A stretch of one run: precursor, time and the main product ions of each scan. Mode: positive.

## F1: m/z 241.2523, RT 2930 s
56.9561:100  223.1311:83  68.9161:81  102.1250:70  83.0420:54  85.0830:54  185.0410:53  105.0510:53  135.0680:46  213.0551:39  156.9201:38  109.1320:37  111.0571:36  121.1230:32  66.9610:29  131.1301:29  95.0900:28  72.9621:27

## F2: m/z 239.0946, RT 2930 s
222.0781:100  73.0541:25  91.0211:24  103.0200:17  157.9640:16  92.0340:16  44.9260:15  58.8881:14  123.1020:14  89.0510:13  83.0460:13  106.0390:12  195.1491:12  142.1140:10  180.0490:10  54.9560:10  225.1220:9  125.0490:9

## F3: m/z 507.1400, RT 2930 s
123.0510:100  381.6930:94  353.6871:44  423.8221:34  123.9760:31  88.1040:29  411.9750:25  382.0610:20  395.4790:19  328.3481:15  412.2981:13  491.2271:13  479.7170:12  184.0001:11  142.0730:11  490.3161:11  410.9371:10  452.1831:9

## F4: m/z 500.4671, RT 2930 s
74.0520:100  74.9771:17  102.0990:7  123.0601:6  88.0910:5  203.1001:5  202.1401:4  245.1290:4  58.9610:4  487.2800:3  426.0200:3  285.2041:3  446.1980:2  284.1680:2

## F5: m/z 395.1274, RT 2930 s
225.0981:100  197.1751:65  121.0900:58  83.0430:32  68.9020:30  56.9470:29  354.9101:26  85.0810:25  97.0550:21  352.7021:20  88.0860:19  151.0950:19  109.0971:19  105.0890:18  313.0630:18  74.9500:17  335.3710:16  196.7920:16

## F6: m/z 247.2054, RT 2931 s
68.9450:100  229.1180:96  57.0090:80  95.0941:66  115.0830:66  134.9520:62  187.0580:48  191.0810:46  177.0640:43  163.0260:42  201.1520:41  205.1510:39  149.0360:38  158.9080:37  92.9830:36  80.9651:35  107.1250:34  119.0260:26

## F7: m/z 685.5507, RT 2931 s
570.5270:100  225.2311:14  360.0211:12  359.2280:10  383.9221:9  667.5641:8  570.9090:7  354.9950:7  101.9651:7  90.9330:6  221.0671:6  634.2170:6  649.5830:6  355.3770:6  585.0911:6  429.0110:5  239.0970:5  97.8680:5

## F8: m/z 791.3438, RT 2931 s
184.0730:100  315.3430:84  314.3100:63  775.3840:41  609.6151:11  651.5151:9  141.9231:7  121.0550:7  549.0150:6  314.8060:6  125.0170:6  264.1680:5  732.1250:5  80.8961:4  774.7341:4  549.4510:4  441.1310:3  341.0020:3

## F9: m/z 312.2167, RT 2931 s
240.0390:100  222.1130:79  56.9870:78  249.2231:65  221.0800:48  226.0040:34  267.2980:31  225.0730:31  72.9660:29  91.1190:25  149.0320:24  238.9270:20  239.2530:19  165.0240:17  277.0591:17  123.0360:14  151.0940:13  132.9840:13

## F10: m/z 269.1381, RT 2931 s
99.0421:100  100.0840:65  158.1991:55  57.0540:51  55.0180:38  70.9510:25  228.0060:24  143.0120:14  87.9821:13  97.1210:12  84.0611:11  123.1230:10  108.9811:10  85.0721:10  149.9830:9  157.8800:8  45.9420:8  186.2351:8

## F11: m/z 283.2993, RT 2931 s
142.0901:100  88.0051:36  54.9501:11

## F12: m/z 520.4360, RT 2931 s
102.1011:100  184.0410:46  104.0310:28  264.2650:7  502.4890:6  133.0240:4  239.2671:4  73.9520:3  148.9490:3  166.8670:3  401.2971:3  85.9771:3  90.9460:2  345.0131:2  191.1380:2  337.3210:2  280.1050:2  299.2151:2

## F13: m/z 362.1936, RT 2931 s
334.0421:100  232.1610:96  302.2390:71  125.0850:67  216.0720:63  59.9800:61  305.1901:58  130.0220:53  298.0600:52  129.0030:51  56.9700:48  94.9920:48  319.8690:45  320.2310:45  98.9601:45  255.1070:40  261.0250:40  246.2890:38

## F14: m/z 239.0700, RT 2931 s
221.1110:100  90.9820:58  102.0470:45  89.0220:32  104.9920:32  73.0630:31  56.9330:27  95.0540:25  69.0100:15  197.0960:14  97.0640:13  109.1480:12  80.9790:12  163.0140:10  66.9080:10  58.9321:9  183.1751:8  123.0830:7

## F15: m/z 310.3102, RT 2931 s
100.9940:100  58.9610:51  56.9921:30  97.1111:18  265.2171:17  123.0671:14  81.1000:13  69.0190:11  110.9300:11  250.0960:10  109.1101:9  116.9781:9  95.1090:9  180.9000:8  124.0500:8  195.0161:8  70.9930:8  135.0221:8

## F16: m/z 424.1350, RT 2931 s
99.0341:100  353.7040:68  102.1370:17  381.7681:17  133.0340:15  88.9210:15  239.1761:12  88.0630:10  355.7270:9  216.0270:7  158.1490:6  120.0551:6  370.2610:6  182.9980:6  101.1350:5  57.0001:5  355.3500:5  171.0390:5

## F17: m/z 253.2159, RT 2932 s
197.1391:100  56.9401:77  98.8850:72  141.0000:72  95.0820:50  179.0240:43  97.0040:41  58.9340:30  81.0270:30  122.9800:28  69.0251:26  82.9590:24  108.9710:20  225.0451:18  121.0920:18  211.0900:16  137.1371:16  104.9400:16

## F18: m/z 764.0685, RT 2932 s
103.0890:100  549.9930:71  457.0700:59  621.7930:56  746.7560:52  689.4750:46  510.7760:46  624.4710:35  541.0330:34  723.3091:33  747.2580:33  325.2650:31  610.8331:30  623.6110:30  357.2110:29  607.5040:27  385.8320:25  80.9870:25

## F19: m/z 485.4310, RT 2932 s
102.1270:100  58.9971:47  373.7721:25  202.0141:24  284.2350:20  384.4250:14  100.8980:13  133.1230:11  310.7970:10  371.4430:10  401.9340:9  425.0670:9  383.3230:7  95.0110:7  429.9860:7  229.0950:6  347.8520:6  356.6710:6

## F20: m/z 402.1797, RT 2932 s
298.0421:100  149.0040:99  56.9590:89  228.0760:85  223.0281:74  227.1390:74  70.9560:60  242.0860:56  300.0840:48  102.0031:47  240.0841:41  297.1931:39  222.2540:36  224.0040:36  345.3101:33  363.2250:33  226.1870:32  123.1321:30

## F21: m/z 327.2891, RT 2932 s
98.9570:100  233.0311:41  174.9690:20  153.0480:14  250.9870:12  56.9401:11  94.9850:9  152.0231:9  113.0310:8  127.1371:8  58.9880:7  227.9751:7  109.0810:7  171.1890:7  67.0740:6  111.0220:6  229.2750:6  137.0610:6

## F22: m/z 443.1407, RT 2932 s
203.0880:100  185.1250:26  139.1360:13  70.9850:11  56.9870:7  239.1370:4  149.0630:3  315.2160:3  240.0780:3  221.0930:2  221.9480:2  167.0270:2

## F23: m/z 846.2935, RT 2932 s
239.0570:100  225.0150:82  221.0280:43  356.9120:40  299.1051:37  184.0590:33  286.1230:30  573.4690:26  166.8871:20  547.3710:20  601.8140:20  343.1140:18  354.8940:17  295.1080:14  85.9990:13  226.9631:13  575.3960:12  594.6760:11

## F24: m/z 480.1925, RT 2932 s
88.1160:100  227.0520:99  241.0510:82  373.0070:70  299.1071:66  141.9981:63  223.2050:61  353.6820:48  224.9691:44  301.1530:37  150.9680:35  395.7580:32  143.1460:31  302.9670:29  166.9141:29  296.8851:28  238.9210:28  371.0570:27

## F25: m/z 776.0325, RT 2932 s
510.9420:100  715.9730:59  468.9221:53  542.9500:51  426.7410:48  606.0081:43  578.8981:43  514.9360:37  384.7670:35  483.8410:26  356.8210:25  514.5500:15  399.6591:15  591.9020:13  552.8740:13  441.6680:12  441.9920:12  526.8311:12

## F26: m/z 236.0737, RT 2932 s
219.1310:100  56.9731:99  180.1790:88  95.0571:58  141.0190:47  58.0750:19  179.1060:19  208.1010:18  58.9490:18  133.9941:13  158.9100:12  55.9921:11  120.1081:11  173.8750:11  105.0770:10  104.0650:9  113.0870:9  107.0640:8

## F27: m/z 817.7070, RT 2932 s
184.0031:100  185.0210:37  110.9900:14  185.9471:12  86.1010:9  563.7401:9  553.0820:7  102.0710:6  477.1950:6  485.1331:6  438.7460:6  154.8971:5  426.1481:5  581.1561:5  537.8840:5  758.8780:5  415.1730:4  115.0921:4

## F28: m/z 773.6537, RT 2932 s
184.1160:100  508.9450:15  524.9971:12  355.0200:11  540.9560:10  512.8330:9  713.9960:9  562.7880:8  124.9930:7  424.7440:7  604.1060:7  576.9191:6  382.9250:6  508.6080:6  439.8470:6  649.4911:5  425.1220:5  184.7891:4

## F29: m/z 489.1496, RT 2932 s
105.0980:100  411.0380:96  122.8891:49  393.0771:45  73.9811:45  400.8570:39  418.8401:36  419.2670:34  401.2041:30  471.8221:28  404.8461:23  377.0920:23  471.2401:20  319.2880:20  327.2480:20  358.9061:18  445.8540:17  72.9760:17

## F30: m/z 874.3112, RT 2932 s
575.4540:100  314.2320:83  601.4921:72  577.6241:69  85.1051:22  83.0300:19  183.8560:15  499.9990:15  575.9550:14  576.7240:13  602.3121:13  269.0700:13  152.9671:12  120.9870:12  579.1641:10  455.2100:10  607.4130:10  94.9840:10

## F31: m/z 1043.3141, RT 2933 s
553.0421:100  468.9520:59  525.8481:56  510.7600:49  441.8430:39  426.8520:38  400.8781:26  604.7621:23  483.8371:23  355.7081:22  399.7220:22  518.6120:19  551.8480:19  584.2941:18  585.0441:18  440.9330:16  466.8351:14  698.7170:14

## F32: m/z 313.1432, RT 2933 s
91.0620:100  203.1120:99  226.0511:86  149.0850:65  121.0180:64  81.0591:59  91.9861:47  225.0180:43  185.1740:32  54.9771:32  150.0420:31  227.0180:29  150.9680:25  97.0671:24  69.0391:23  81.9581:23  159.0000:22  93.0090:18

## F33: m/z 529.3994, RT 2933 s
102.0350:100  184.1051:75  104.0230:64  88.0520:35  103.1150:32  369.2770:24  185.1361:16  355.2660:12  369.9290:12  513.3791:11  243.1140:11  74.0821:10  285.2850:10  291.3330:9  119.1101:9  84.9960:9  91.0441:9  256.0710:8

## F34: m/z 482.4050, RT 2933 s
133.0840:100  283.2410:90  89.0700:85  142.1241:83  371.0500:49  465.3960:47  99.9880:45  71.0201:38  422.3860:38  370.4180:36  177.0680:35  239.1600:31  464.3380:30  101.9880:28  57.0171:28  96.9990:26  359.0150:26  465.0860:25

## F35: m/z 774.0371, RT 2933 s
225.1071:100  239.0690:98  299.0740:84  240.0240:59  221.2130:56  222.1600:42  511.9570:39  295.0300:35  300.1320:35  423.7300:34  508.1680:33  226.1160:31  713.1080:30  72.9850:28  166.9550:27  539.7750:27  369.2660:27  535.0010:27

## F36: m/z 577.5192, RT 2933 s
95.1300:100  83.0540:98  71.0020:94  80.9860:88  97.0411:83  109.1391:77  123.0750:54  67.0760:50  69.0230:49  265.1920:38  239.2650:37  134.9460:35  137.1130:34  121.0691:34  247.2440:24  102.0640:17  221.1680:16  93.0451:14

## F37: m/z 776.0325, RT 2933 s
512.9171:100  580.8140:61  428.7810:52  544.9230:52  471.0531:49  516.7410:48  608.0341:45  581.2031:36  88.0130:34  566.7701:31  485.8491:26  593.8691:25  579.8590:22  469.8490:20  426.7951:19  470.7121:19  443.8051:18  528.8921:16

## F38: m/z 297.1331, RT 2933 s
227.0201:100  225.0530:39  90.9530:27  73.0901:23  56.9781:22  229.0460:16  54.9211:16  283.0550:13  280.9711:11  226.0670:10  69.0241:10  81.0800:9  97.0631:9  71.0161:7  75.0001:7  83.0250:7  85.0381:7  95.1100:6

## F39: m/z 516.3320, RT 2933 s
102.1301:100  119.0820:17  88.1150:11  355.2411:4  327.2340:4  89.0321:4  84.9360:3  135.0450:2  155.1761:2  415.1720:2

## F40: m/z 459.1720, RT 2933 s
224.9810:100  225.9170:86  149.0000:81  300.0261:76  238.9050:59  240.1040:59  221.0860:53  299.0191:52  167.0380:43  222.0291:38  168.0430:33  72.9420:28  149.9271:27  282.0140:25  370.0821:23  159.0470:23  91.0460:21  383.1831:20

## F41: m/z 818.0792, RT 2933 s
184.0360:100  552.9681:41  384.8020:31  585.0380:26  521.6340:22  608.5110:21  538.1061:19  529.2350:19  483.8600:18  499.8710:18  510.8500:18  480.0580:17  484.8410:14  355.1480:14  758.2250:13  761.5660:13  560.6710:13  807.3800:13

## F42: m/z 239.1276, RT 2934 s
221.0950:100  102.1030:76  91.0520:70  73.0560:44  105.1090:39  89.0570:32  56.9361:29  95.0630:26  123.0791:18  58.9730:13  97.0891:11  71.0781:11  81.0280:10  137.0240:10  109.1030:10  211.0950:9  119.0890:9  99.0250:9

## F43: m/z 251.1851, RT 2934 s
235.1100:100  102.0950:91  58.9381:86  57.0500:51  150.0860:48  196.1010:38  224.1131:33  234.1440:31  59.9951:30  88.0820:21  101.1110:20  95.1240:19  179.1200:15  54.8970:13  192.0460:12  110.1030:12  166.0650:11  191.0490:11

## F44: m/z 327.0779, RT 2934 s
239.0530:100  221.0820:80  225.0240:27  98.9671:16  91.1100:8  226.8280:5  83.0661:5  84.9191:4  234.1781:4  154.1390:4  251.0101:3  88.0771:3  153.0060:3  244.0921:3  71.0210:3  233.8100:2

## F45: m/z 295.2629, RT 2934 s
225.0990:100  91.0731:31  227.0311:17  72.9491:10  56.9901:4  249.1700:2  221.1051:2

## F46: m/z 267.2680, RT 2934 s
56.9711:100  97.0210:20  81.0090:18  98.9840:18  68.9880:17  164.9940:16  95.0001:16  83.0930:16  149.1091:16  121.0200:16  123.1050:15  109.1430:14  119.0240:14  132.9930:13  54.9510:12  249.1650:12  151.0630:12  70.9690:11

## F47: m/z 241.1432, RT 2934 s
56.9830:100  68.9720:85  102.0270:74  223.0501:63  104.9780:59  83.0730:54  185.1031:46  55.0170:45  97.0741:43  80.9550:35  71.0431:33  198.9820:33  85.0891:30  213.0391:28  139.1030:28  95.0290:26  133.1311:25  159.0030:24

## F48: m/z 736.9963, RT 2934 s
553.0700:100  525.9370:41  88.1090:39  584.9590:35  468.7170:34  384.6730:34  510.9800:34  357.0030:29  659.0160:26  426.7720:21  74.0321:19  483.7801:17  590.8540:17  103.0470:16  441.0130:16  328.8321:14  385.0510:14  538.1190:13

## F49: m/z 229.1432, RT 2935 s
100.0270:100  69.0120:21  114.0790:13  88.0560:12  115.1180:10  83.0741:8  57.0240:7  150.9871:7  95.1160:7  97.0500:7  105.0040:6  108.0960:5  147.1730:4  142.0960:4  71.0280:4  183.0380:4  81.0230:4  111.0130:4

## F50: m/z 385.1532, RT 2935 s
227.0110:100  225.0800:68  241.0400:52  226.0710:34  148.9920:27  239.1671:26  167.1210:23  301.0861:23  358.6780:23  229.0310:22  223.1980:21  72.9461:20  222.8800:20  221.0800:18  91.0810:14  169.0000:13  297.1750:12  359.1630:11

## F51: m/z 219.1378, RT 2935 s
100.0440:100  155.9640:26  111.0281:17  112.0910:17  173.9920:15  83.0920:12  154.9790:11  55.0240:9  102.0871:5  200.1080:4  55.9530:4  128.0221:4  83.9820:4  128.9881:3  159.0630:3  124.0600:3  159.9601:3  173.0750:3

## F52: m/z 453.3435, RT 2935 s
453.3460:100  435.3730:41  209.1700:9  336.3340:6  210.0291:5  411.2180:5  100.1040:4  226.1521:4  432.4341:3  417.1460:3  74.0060:3  418.3541:2  389.7681:2  81.1071:2  389.3610:2  239.1161:2  337.2480:2  326.3921:2

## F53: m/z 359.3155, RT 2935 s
99.0061:100  99.9810:42  270.1580:20  54.9640:9  56.9761:5  226.1521:5  97.0261:4  341.0240:4  81.0860:3  269.1911:3  341.3770:2  91.0771:2  82.9921:2  95.0990:2

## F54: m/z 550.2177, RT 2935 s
384.8130:100  426.7610:66  468.7990:41  511.0060:17  357.0511:12  241.0721:8  239.9980:8  239.0780:7  222.1910:6  223.1600:6  372.0651:5  224.0530:5  242.0350:4  226.0641:4  356.0410:4  300.0470:3  297.0561:3  296.0780:3

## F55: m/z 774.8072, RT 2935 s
509.9320:100  184.0280:70  541.9230:48  577.9800:46  715.0001:43  604.9960:38  513.8290:38  425.8880:34  482.7890:31  467.7160:29  468.0440:25  591.0020:22  383.8330:20  440.8570:19  551.9890:19  563.7600:15  466.8690:14  494.8040:14

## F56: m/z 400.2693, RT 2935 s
88.0681:100  267.0950:31  277.2031:19  199.1150:19  56.9580:18  102.1260:17  249.0340:16  295.1690:13  70.9610:11  200.0640:11  111.0951:11  83.1180:10  221.0361:10  88.9670:8  129.0071:7  54.8990:7  123.1070:7  211.0130:6

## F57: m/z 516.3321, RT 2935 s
238.9340:100  224.9830:70  220.9730:52  73.0580:31  88.0160:22  451.7290:22  166.9911:22  56.9631:18  323.3451:14  123.0920:13  148.9180:12  392.3020:12  449.6900:11  295.1230:11  389.1310:9  84.8750:9  83.0060:9  445.4341:9

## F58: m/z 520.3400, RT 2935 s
184.0250:100  104.1390:67  88.0270:66  502.3890:31  383.3320:23  84.9941:15  86.0531:11  74.0301:11  161.0100:9  299.8660:9  283.0280:9  130.9640:8  72.9040:8  89.0100:8  416.1470:7  300.2710:6  148.9710:6  159.1230:6

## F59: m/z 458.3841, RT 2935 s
88.0930:100  308.2480:48  101.9950:45  199.1310:39  203.0550:23  74.0811:18  126.8621:17  360.3841:17  109.0820:17  153.1640:16  184.0070:13  181.1700:10  315.1840:10  338.0780:10  132.9860:10  413.1901:10  72.0010:9  275.2160:8

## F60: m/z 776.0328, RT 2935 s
88.0720:100  719.0870:59  517.7820:59  549.8760:56  102.1121:46  581.8430:43  513.8100:41  608.0471:26  471.8400:26  429.8370:26  496.7070:26  550.2130:23  428.7130:23  388.4191:22  486.7721:21  491.6521:21  438.0840:20  507.0930:20

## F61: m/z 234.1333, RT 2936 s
173.0370:100  155.0370:90  216.9150:52  111.0580:51  217.2620:42  54.9661:24  101.0691:16  83.0380:15  146.9940:14  89.0310:13  56.9660:12  129.1240:11  71.0690:11  126.9861:11  99.0351:10  206.0751:10  42.9330:9  198.9771:8

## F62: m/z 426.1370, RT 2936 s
355.7850:100  228.9541:39  271.0670:20  349.1080:8  384.0211:6  88.1220:6  231.1470:4  288.9250:4  97.0510:4  111.0420:4  84.9600:4  391.2130:4  348.7570:3  58.9420:3  409.3080:3  369.9340:2  397.8690:2  357.8181:2

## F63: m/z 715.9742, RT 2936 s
384.8510:100  510.8980:89  468.8980:75  605.9820:64  578.9661:55  483.9050:43  356.6980:32  514.7780:31  592.0240:26  563.9171:24  515.2310:19  564.9310:18  441.7320:17  542.7830:16  400.9640:15  543.1620:14  399.6870:13  521.9010:13

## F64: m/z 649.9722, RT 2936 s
466.0050:100  465.6841:92  550.0330:89  399.7240:85  483.9550:84  508.2101:81  507.7650:69  372.8890:64  522.8641:51  550.5600:50  564.4520:50  438.2831:49  582.3210:48  581.8831:45  357.8600:41  481.2060:38  512.1700:38  480.7440:36

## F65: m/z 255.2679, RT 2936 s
57.0030:100  69.0661:73  96.9990:60  83.0731:46  54.9681:42  142.0100:40  71.0940:39  237.1681:37  114.0861:36  109.1100:35  111.1040:35  199.0870:34  81.1050:33  173.1310:31  195.1891:28  121.1541:26  181.1240:26  213.0560:23

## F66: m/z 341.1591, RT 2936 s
99.0561:100  91.0731:76  72.9700:75  324.9290:26  55.0140:16  56.9971:14  71.0470:7  109.1240:7  85.0990:6  95.0540:5  102.0800:5  80.9810:5  83.0711:4  269.0220:4  211.0100:4  111.1440:3  285.1721:3  93.1311:3

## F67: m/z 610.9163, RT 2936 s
356.0200:100  355.1380:57  239.2000:27  300.0250:23  91.0710:14  469.0790:13  426.6741:12  542.9330:12  240.0030:10  510.8790:10  535.6161:9  166.7900:8  384.7450:8  593.1960:8  515.1570:8  345.9870:7  222.2001:7  516.0780:7

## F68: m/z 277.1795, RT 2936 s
236.2580:100  222.0530:99  57.0361:73  159.9621:41  217.2330:35  104.9950:32  171.9881:32  235.9100:31  260.1820:26  173.8431:25  234.9641:23  158.0140:23  81.0720:20  58.0010:20  232.0530:19  231.0020:18  121.0481:17  218.1270:17

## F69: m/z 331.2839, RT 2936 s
98.9840:100  313.2140:15  56.9771:10  54.9930:10  271.0191:9  81.1151:9  70.9350:8  90.9681:8  73.0751:7  95.0600:7  175.0240:7  109.1400:7  117.1190:6  257.3090:6  146.9670:5  229.1880:5  163.1730:5  85.0570:5

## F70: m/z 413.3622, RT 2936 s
102.0340:100  357.8240:49  71.1030:28  111.1380:21  128.9871:13  56.9510:12  83.0281:11  357.3170:11  355.9321:10  243.1281:10  354.8460:8  151.1800:8  395.2610:8  211.1821:7  189.0311:7  301.0410:7  386.0201:7  239.0350:7

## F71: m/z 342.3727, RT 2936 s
99.0321:100  100.0820:43  71.0000:26  90.9321:21  73.0130:20  56.9020:19  82.9670:19  101.9651:15  111.0820:10  109.1310:10  281.9260:9  286.0470:9  97.0040:8  300.2291:8  268.1090:8  325.8720:8  95.0110:7  201.2550:7

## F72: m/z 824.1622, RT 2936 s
552.8740:100  184.0850:76  88.1160:60  526.0310:56  585.0601:41  673.4120:26  550.3820:25  400.8330:24  779.9950:21  495.0030:21  107.1440:21  553.3490:20  356.7150:20  81.0041:19  620.6191:19  623.2281:18  118.9390:18  425.1631:17

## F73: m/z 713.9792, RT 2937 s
508.9791:100  424.8220:71  577.0350:54  481.7860:52  604.0601:39  466.7940:38  540.8310:32  439.7380:31  467.0950:31  397.8480:23  589.8401:19  512.9220:18  354.7400:18  562.8051:17  383.0140:17  535.9100:13  512.6050:12  483.0211:12

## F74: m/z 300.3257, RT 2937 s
57.0150:100  282.1480:54  283.1980:27  95.0701:25  239.9821:25  96.9800:24  113.9830:24  71.0390:23  137.1710:22  139.0180:22  265.2220:21  57.9210:21  81.0271:20  111.0930:19  88.9851:16  257.9650:16  123.0640:16  132.9230:15

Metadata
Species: Homo sapiens
Acquired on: Orbitrap Eclipse
Study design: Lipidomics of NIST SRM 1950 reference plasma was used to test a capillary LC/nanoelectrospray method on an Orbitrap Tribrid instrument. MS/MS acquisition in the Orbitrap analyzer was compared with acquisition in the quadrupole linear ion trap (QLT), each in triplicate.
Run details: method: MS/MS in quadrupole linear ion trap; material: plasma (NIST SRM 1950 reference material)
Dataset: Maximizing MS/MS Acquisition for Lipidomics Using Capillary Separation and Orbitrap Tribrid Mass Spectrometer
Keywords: lipidomics, nanoLC, tribrid instrument
